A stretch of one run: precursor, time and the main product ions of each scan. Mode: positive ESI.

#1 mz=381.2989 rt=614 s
W (<5%): 111.114, 121.066, 150.992, 163.146, 169.023, 175.036, 187.072, 189.003, 201.092, 209.047, 229.077, 258.087, 266.067, 271.095, 283.096, 313.204, 325.238, 338.343, 356.150, 362.206, 379.172
M (5-20%): 215.032, 245.084, 257.082, 270.126, 314.147
S (20-50%): 313.145
Vs (>50%): 381.300

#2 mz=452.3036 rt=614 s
W (<5%): 97.101, 133.085, 149.028, 159.118, 169.094, 235.206, 263.186, 272.068, 290.717, 351.212, 353.060, 355.206, 369.267, 385.153, 418.422, 431.359
M (5-20%): 83.085, 90.976, 229.085, 299.252, 353.336, 378.325, 382.301, 414.342, 432.351, 433.414, 436.354
Vs (>50%): 452.306

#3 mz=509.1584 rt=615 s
M (5-20%): 89.056, 147.108, 221.062, 221.119, 233.125, 241.042, 241.071, 251.107, 252.070, 265.154, 269.072, 279.152, 282.081, 285.144, 295.147, 299.086, 300.087, 311.055, 351.224, 365.167, 405.752, 407.326, 506.303, 507.311
S (20-50%): 251.065, 381.290, 507.346
Vs (>50%): 281.079

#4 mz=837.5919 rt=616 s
W (<5%): 111.046, 181.083, 184.066, 185.052, 255.119, 258.065, 259.105, 341.244, 359.678, 464.767, 477.322, 477.777, 478.339, 479.344, 480.353, 481.366, 482.367, 483.342, 615.508, 616.491, 788.515, 833.535, 833.634, 834.550, 835.502, 835.609
M (5-20%): 381.300
Vs (>50%): 837.592

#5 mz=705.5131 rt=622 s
W (<5%): 281.079, 467.367, 575.503, 576.508, 577.516, 702.612, 703.459
Vs (>50%): 705.513

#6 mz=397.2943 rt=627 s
M (5-20%): 83.086, 109.066, 122.076, 125.018, 181.084, 217.090, 228.009, 229.109, 235.097, 237.045, 245.117, 250.119, 254.168, 259.048, 261.187, 277.102, 299.122, 356.285, 359.337, 367.210, 377.156, 383.719, 386.114, 389.729, 395.202, 395.319
S (20-50%): 395.249
Vs (>50%): 397.291

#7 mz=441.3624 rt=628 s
W (<5%): 95.085, 109.081, 109.103, 119.087, 123.118, 134.102, 137.062, 153.126, 177.162, 181.125, 187.144, 251.124, 260.213, 273.226, 321.264, 355.211, 366.398, 381.311, 395.361
M (5-20%): 135.114, 145.103, 161.131, 203.182, 205.198, 423.366, 439.234, 439.354
Vs (>50%): 441.357

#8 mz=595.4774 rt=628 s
M (5-20%): 115.050, 133.085, 134.091, 161.097, 163.110, 177.114, 267.113, 299.737, 337.117, 445.240, 467.357, 475.219, 475.788, 476.218, 477.226, 489.230, 506.223, 532.240, 533.246, 549.252, 551.291, 578.274, 582.253, 593.198, 593.446, 595.475
Vs (>50%): 592.270, 593.277

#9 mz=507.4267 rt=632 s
M (5-20%): 150.103, 170.090, 181.082, 185.128, 229.148, 252.171, 253.095, 259.098, 265.093, 280.137, 283.084, 283.266, 299.052, 351.179, 356.354, 357.340, 382.213, 467.354
S (20-50%): 133.082, 177.113, 229.087, 256.265, 282.085, 299.096, 333.196, 507.426
Vs (>50%): 251.070, 281.082

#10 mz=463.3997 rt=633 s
M (5-20%): 109.103, 123.047, 137.137, 151.093, 208.216, 269.083, 269.176, 341.308, 381.353, 393.149, 442.355, 443.378, 445.370, 449.345
S (20-50%): 81.069, 85.102, 96.090, 99.119, 121.066, 177.110, 183.041, 313.313, 460.388
Vs (>50%): 89.058, 133.089, 239.148, 461.344, 463.404

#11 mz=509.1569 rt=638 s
M (5-20%): 117.068, 124.043, 135.124, 141.015, 182.999, 185.001, 220.923, 221.111, 229.088, 251.221, 252.076, 252.092, 269.073, 279.121, 282.079, 299.078, 299.103, 310.173, 369.319, 423.231, 466.376, 480.247, 495.081, 507.177, 507.330, 507.361
S (20-50%): 251.068
Vs (>50%): 281.080

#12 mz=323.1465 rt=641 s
M (5-20%): 156.101, 163.061, 163.158, 191.037, 198.117, 214.070, 215.887, 221.198, 267.100, 271.097, 288.068, 290.199, 299.202, 321.129
S (20-50%): 165.069, 200.053, 213.053, 225.089, 255.058, 267.178, 270.183, 278.691, 279.190, 282.087, 297.123
Vs (>50%): 239.071, 281.081, 323.148

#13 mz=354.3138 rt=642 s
M (5-20%): 75.025, 85.102, 87.026, 113.079, 113.097, 127.093, 137.057, 149.102, 150.064, 160.036, 174.987, 213.148, 239.009, 253.137, 257.155, 267.120, 331.258, 333.313, 338.336, 352.191
S (20-50%): 117.074, 185.015, 313.288, 331.046, 332.189, 332.308
Vs (>50%): 331.303, 354.316

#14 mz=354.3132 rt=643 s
M (5-20%): 77.004, 83.088, 93.036, 109.061, 121.061, 137.121, 143.089, 149.097, 152.962, 168.095, 178.139, 187.026, 230.099, 236.143, 237.097, 265.228, 267.128, 269.105, 312.083, 323.220, 333.825, 345.233, 348.077
S (20-50%): 201.140, 313.302, 331.296, 332.307
Vs (>50%): 354.312

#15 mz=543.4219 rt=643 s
W (<5%): 81.070, 145.024, 167.145, 177.114, 204.183, 205.197, 227.131, 240.938, 271.284, 281.075, 283.093, 299.085, 301.020, 303.204, 344.969, 364.358, 367.737, 383.258, 445.321, 541.484, 541.536
M (5-20%): 207.115, 300.092, 311.307, 524.321, 540.534, 541.303
Vs (>50%): 543.427

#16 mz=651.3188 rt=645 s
M (5-20%): 81.069, 239.085, 327.151, 375.164, 408.222, 418.213, 422.251, 423.244, 447.239, 449.196, 450.276, 477.226, 478.240, 566.287, 605.274, 632.488, 649.317, 649.445
S (20-50%): 421.235, 475.209, 476.222, 579.286, 607.283, 607.320, 608.329
Vs (>50%): 407.222, 578.292, 651.319

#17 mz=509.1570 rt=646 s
M (5-20%): 125.000, 125.980, 193.049, 215.855, 223.046, 228.231, 239.177, 252.070, 283.083, 308.286, 333.183, 343.266, 345.860, 375.727, 401.264, 429.936, 505.791, 507.256
S (20-50%): 109.102, 251.067, 282.085, 299.088, 365.323, 506.399, 507.339, 507.402
Vs (>50%): 281.078, 467.351

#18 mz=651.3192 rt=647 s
M (5-20%): 81.070, 95.048, 125.094, 238.044, 247.204, 288.106, 417.177, 461.223, 475.226, 476.217, 479.237, 535.263, 550.291, 578.351, 606.271, 649.448, 649.499
S (20-50%): 407.223, 421.237, 422.246, 489.232, 559.259, 579.287, 605.281, 608.344
Vs (>50%): 578.288, 607.333, 651.311

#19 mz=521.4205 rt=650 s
W (<5%): 89.061, 91.056, 102.063, 109.100, 133.088, 151.978, 153.131, 163.142, 213.045, 237.150, 285.176, 335.262, 376.211, 518.222
M (5-20%): 93.069, 97.065, 123.115, 149.134, 158.934, 265.080, 325.163, 441.283, 478.340, 479.350, 497.361, 519.418
S (20-50%): 519.367
Vs (>50%): 521.416

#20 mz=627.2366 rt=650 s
W (<5%): 324.155, 403.182, 441.178, 480.179, 483.177, 496.189, 509.188, 534.267, 569.153, 570.228, 592.282, 598.195, 611.476, 624.031
M (5-20%): 133.106, 459.227, 466.128, 479.161, 481.175, 494.177, 495.191, 539.186, 561.413, 568.226, 569.214, 599.252
S (20-50%): 567.212
Vs (>50%): 627.239

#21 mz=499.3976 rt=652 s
W (<5%): 107.969, 121.065, 123.014, 133.096, 135.114, 137.133, 159.103, 165.052, 198.075, 233.072, 244.070, 252.133, 255.113, 257.066, 267.089, 303.018, 309.220, 327.294, 447.437, 456.144, 483.402, 497.255, 497.299, 497.400
M (5-20%): 197.081, 496.345, 497.358
Vs (>50%): 499.399

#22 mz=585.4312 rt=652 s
M (5-20%): 80.947, 85.072, 107.087, 143.086, 144.092, 156.091, 220.145, 235.151, 330.236, 492.367, 493.384, 583.390
S (20-50%): 109.099, 119.087, 121.101, 145.101, 157.101, 159.117, 173.131, 175.149, 201.171, 223.149, 225.161, 327.159, 351.264, 352.260, 504.365
Vs (>50%): 585.435

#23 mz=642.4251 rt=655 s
W (<5%): 90.068, 121.099, 139.068, 183.045, 189.175, 192.090, 209.087, 243.094, 247.131, 265.130, 321.107, 341.162, 359.220, 365.120, 365.196, 375.198, 459.278, 507.279, 617.296, 639.402, 639.488
M (5-20%): 85.100, 237.125, 323.147, 639.325, 639.946, 640.446
Vs (>50%): 642.425

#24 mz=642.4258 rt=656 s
W (<5%): 80.948, 127.036, 133.107, 177.086, 210.117, 229.092, 231.015, 257.217, 275.151, 275.252, 287.174, 292.729, 308.222, 313.145, 372.856, 631.435
M (5-20%): 123.043, 123.081, 181.079, 255.150, 259.093, 317.996, 337.162, 381.295, 639.339, 639.394, 639.493
Vs (>50%): 642.427

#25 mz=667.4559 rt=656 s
M (5-20%): 121.014, 121.103, 134.999, 177.112, 205.121, 252.040, 329.163, 337.131, 345.240, 437.686, 467.216, 477.337, 535.446, 538.479, 605.211
S (20-50%): 229.085, 317.201, 327.161, 333.213, 339.153, 343.162, 621.300, 664.438, 664.942, 665.429, 665.498
Vs (>50%): 665.329, 667.452

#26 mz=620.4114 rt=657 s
W (<5%): 99.080, 123.044, 125.992, 133.084, 199.129, 206.969, 221.042, 238.101, 245.934, 253.051, 284.985, 289.940, 295.124, 302.229, 313.269, 331.962, 333.188, 395.142, 430.877, 443.354, 450.421, 473.392, 503.340, 522.755, 606.482, 617.930
M (5-20%): 609.921
Vs (>50%): 620.409

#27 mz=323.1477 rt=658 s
M (5-20%): 145.132, 147.081, 151.815, 162.132, 163.147, 181.164, 193.086, 210.986, 217.048, 236.034, 237.114, 239.069, 241.045, 244.890, 249.254, 253.094, 256.264, 259.108, 275.180, 285.295, 286.690, 294.064, 299.086
S (20-50%): 255.064, 271.096, 297.115
Vs (>50%): 281.080, 323.147

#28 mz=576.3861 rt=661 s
W (<5%): 85.103, 95.083, 109.095, 123.121, 124.078, 133.090, 144.079, 199.124, 232.127, 272.122, 274.947, 296.280, 329.134, 335.181, 345.239, 346.238, 349.140, 358.274, 358.768, 393.364, 431.364, 535.117, 557.786, 573.401, 573.497, 574.447
M (5-20%): 321.153
Vs (>50%): 576.386

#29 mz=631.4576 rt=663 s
S (20-50%): 81.032, 127.039, 161.101, 181.087, 181.124, 223.061, 224.134, 226.039, 281.053, 293.143, 296.156, 297.077, 301.068, 337.290, 351.217, 371.100, 372.096, 373.097, 374.107, 489.371, 561.896, 629.315, 629.387, 629.428
Vs (>50%): 137.061, 277.179, 613.454, 631.462

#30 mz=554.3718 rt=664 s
W (<5%): 169.045, 169.202, 210.115, 229.088, 239.126, 254.142, 261.230, 271.113, 273.061, 277.132, 282.100, 318.255, 325.160, 335.884, 336.752, 388.160, 423.318, 463.361, 517.476, 521.864, 551.389, 551.584, 552.229, 552.407, 552.430, 552.615
M (5-20%): 551.636
Vs (>50%): 554.371

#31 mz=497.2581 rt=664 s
S (20-50%): 123.043, 131.088, 159.118, 196.078, 206.172, 335.248
Vs (>50%): 91.039, 109.030, 121.082, 123.116, 124.088, 141.055, 170.995, 195.107, 200.995, 203.016, 221.044, 227.038, 237.103, 267.091, 325.245, 332.159, 335.148, 455.350, 495.210, 495.247, 495.307, 495.349

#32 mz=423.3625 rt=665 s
M (5-20%): 107.086, 121.103, 123.116, 135.117, 137.095, 145.107, 149.133, 157.099, 177.126, 191.177, 193.083, 217.156, 217.193, 219.179, 231.213, 237.115, 241.193, 243.202, 259.208, 399.109, 407.371, 421.250, 421.315
S (20-50%): 95.086, 133.102, 137.133, 421.365
Vs (>50%): 423.359

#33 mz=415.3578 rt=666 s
W (<5%): 111.121, 125.133, 131.086, 145.047, 158.103, 209.078, 263.113, 272.247, 301.286, 379.338, 395.237, 395.376, 404.253
M (5-20%): 83.085, 97.099, 109.100, 135.119, 149.134, 157.104, 159.117, 175.111, 213.162, 394.745, 395.752, 397.352, 403.745, 413.377
Vs (>50%): 415.360

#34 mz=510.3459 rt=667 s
W (<5%): 97.059, 97.107, 123.082, 140.151, 161.092, 169.960, 191.155, 219.107, 225.077, 236.875, 239.095, 251.068, 269.145, 279.166, 356.665, 386.266, 387.251, 404.746, 425.227, 475.445, 499.863, 507.222, 507.282
M (5-20%): 499.357, 508.370
S (20-50%): 281.081, 507.367
Vs (>50%): 510.344

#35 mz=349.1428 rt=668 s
W (<5%): 307.177, 309.123
M (5-20%): 123.079, 133.100, 136.932, 169.121, 173.047, 179.141, 181.070, 188.010, 201.013, 213.055, 217.053, 221.161, 229.105, 245.063, 246.873, 287.131, 347.182
Vs (>50%): 349.138

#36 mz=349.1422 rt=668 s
W (<5%): 95.086, 104.980, 137.095, 205.121, 205.187, 207.137, 223.101, 235.129, 253.129, 259.778, 282.887, 288.026, 291.236, 293.132, 305.015, 311.124, 311.809, 329.138, 347.230
M (5-20%): 79.056, 289.105
Vs (>50%): 349.146

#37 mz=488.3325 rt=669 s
W (<5%): 85.104, 113.059, 123.116, 145.029, 151.114, 162.907, 177.173, 211.095, 217.057, 221.042, 229.090, 230.102, 232.134, 233.199, 242.220, 247.096, 254.147, 259.052, 259.095, 342.019, 351.699, 477.337, 485.189, 485.236, 485.267, 485.369
M (5-20%): 486.383
Vs (>50%): 488.332

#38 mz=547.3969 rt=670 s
M (5-20%): 96.077, 115.078, 169.093, 173.122, 175.042, 177.169, 213.179, 223.092, 230.162, 253.137, 286.855, 291.118, 321.153, 322.165, 332.030, 355.180, 356.264, 359.259, 367.667, 398.901, 421.328, 422.334, 427.241, 527.979, 545.292
S (20-50%): 545.370, 545.448
Vs (>50%): 547.397

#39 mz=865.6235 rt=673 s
W (<5%): 147.046, 160.083, 166.088, 251.097, 261.111, 265.154, 305.125, 413.233, 426.175, 501.262, 538.537, 621.311, 622.301, 627.274, 641.498, 643.288, 644.280, 652.638, 761.768, 764.499, 861.583, 861.662, 862.617, 863.401, 863.531, 863.668, 863.771
Vs (>50%): 865.620

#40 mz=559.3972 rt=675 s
W (<5%): 166.058, 193.092, 195.001, 221.119, 223.133, 229.086, 255.085, 278.115, 289.292, 309.174, 337.271, 462.287, 543.396, 545.385, 557.288, 557.361
M (5-20%): 257.164, 279.156, 556.423
Vs (>50%): 557.441, 559.398

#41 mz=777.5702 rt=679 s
W (<5%): 147.115, 194.982, 213.112, 241.192, 267.187, 282.828, 337.270, 338.335, 339.352, 355.074, 387.184, 394.258, 437.201, 437.272, 439.210, 439.355, 441.226, 441.364, 616.493, 650.612, 651.619, 653.444, 773.568, 774.573, 775.485, 775.549
M (5-20%): 443.391
Vs (>50%): 777.567

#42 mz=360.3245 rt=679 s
W (<5%): 105.069, 147.116, 192.083
M (5-20%): 81.071, 101.933, 124.108, 126.960, 130.093, 131.068, 156.965, 164.924, 177.159, 184.889, 190.163, 213.160, 266.056, 271.868, 285.049, 340.363, 341.212, 345.236, 345.359, 358.257, 358.320, 358.365
Vs (>50%): 360.325

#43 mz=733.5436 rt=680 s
W (<5%): 90.064, 95.087, 97.065, 117.089, 133.089, 137.107, 152.113, 159.112, 175.114, 183.037, 208.931, 251.130, 252.073, 276.215, 291.193, 302.216, 365.064, 399.926, 413.273, 446.369, 463.231, 567.320, 719.856, 720.574, 731.333, 731.493, 731.546
Vs (>50%): 733.543

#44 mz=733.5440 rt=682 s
M (5-20%): 117.093, 148.998, 165.101, 175.135, 193.047, 204.155, 221.141, 236.154, 253.143, 259.094, 262.199, 267.183, 294.210, 312.291, 320.882, 321.238, 388.183, 389.186, 403.175, 474.382, 552.490, 589.431, 611.486, 714.421, 719.465, 731.483, 731.537
Vs (>50%): 733.541

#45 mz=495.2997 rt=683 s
M (5-20%): 95.087, 109.101, 123.040, 137.055, 177.055, 189.124, 197.031, 209.157, 212.166, 237.110, 249.149, 251.064, 256.111, 266.106, 269.137, 275.222, 286.213, 292.234, 323.148, 339.220, 347.228, 367.174, 451.350, 474.446, 492.438
S (20-50%): 493.230, 493.281
Vs (>50%): 493.369

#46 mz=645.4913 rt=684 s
W (<5%): 137.057, 205.003, 253.106, 301.190, 311.152, 327.168, 331.117, 335.180, 385.184, 411.208, 413.276, 414.263, 415.355, 493.706, 641.932, 643.379, 643.479, 643.512
M (5-20%): 643.291
Vs (>50%): 645.492

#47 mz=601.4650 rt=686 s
W (<5%): 345.240, 483.185, 599.355
S (20-50%): 599.264
Vs (>50%): 601.467

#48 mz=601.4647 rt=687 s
W (<5%): 99.082, 118.148, 125.053, 159.067, 181.080, 185.968, 189.009, 193.082, 205.088, 220.125, 225.166, 243.175, 259.101, 313.279, 329.246, 339.331, 390.306, 429.296, 483.191, 498.194, 565.453, 580.561, 597.909, 598.572, 599.435
M (5-20%): 345.245
S (20-50%): 599.266
Vs (>50%): 601.464

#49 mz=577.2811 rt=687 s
W (<5%): 346.245, 391.192, 404.204, 405.197, 420.232, 422.253, 447.187, 473.214, 475.221, 489.227, 505.241, 521.249
M (5-20%): 349.140, 350.141, 406.214, 421.242, 433.197, 460.221, 461.195, 476.215, 488.221, 504.245, 551.293, 575.493
S (20-50%): 503.244, 550.292
Vs (>50%): 549.287, 577.281

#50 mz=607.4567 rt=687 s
M (5-20%): 121.099, 138.059, 175.108, 176.116, 187.112, 189.126, 225.043, 231.175, 258.960, 313.163, 350.141, 360.752, 432.204, 591.449, 605.463
S (20-50%): 123.041, 278.185, 349.141, 590.453, 604.409, 604.469, 604.917
Vs (>50%): 137.060, 277.181, 313.271, 589.449, 605.410, 607.453

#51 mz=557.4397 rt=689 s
W (<5%): 87.044, 107.088, 119.086, 123.044, 143.057, 165.058, 175.149, 199.131, 213.057, 217.023, 223.094, 239.089, 267.209, 269.172, 285.125, 327.153, 328.116, 384.245, 422.281, 426.219, 517.312, 554.322, 554.385, 554.439, 555.093, 555.299, 555.443
Vs (>50%): 557.440

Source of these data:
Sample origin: Citrus sinensis
Mass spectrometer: maXis 4G
Study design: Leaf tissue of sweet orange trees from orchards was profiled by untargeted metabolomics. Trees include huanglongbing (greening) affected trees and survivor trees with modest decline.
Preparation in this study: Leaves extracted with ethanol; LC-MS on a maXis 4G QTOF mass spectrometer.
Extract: ethanol
Method: maXis 4G LC-MS
Material: leaf
Dataset: UCR citrus survivor study orchard samples 2018
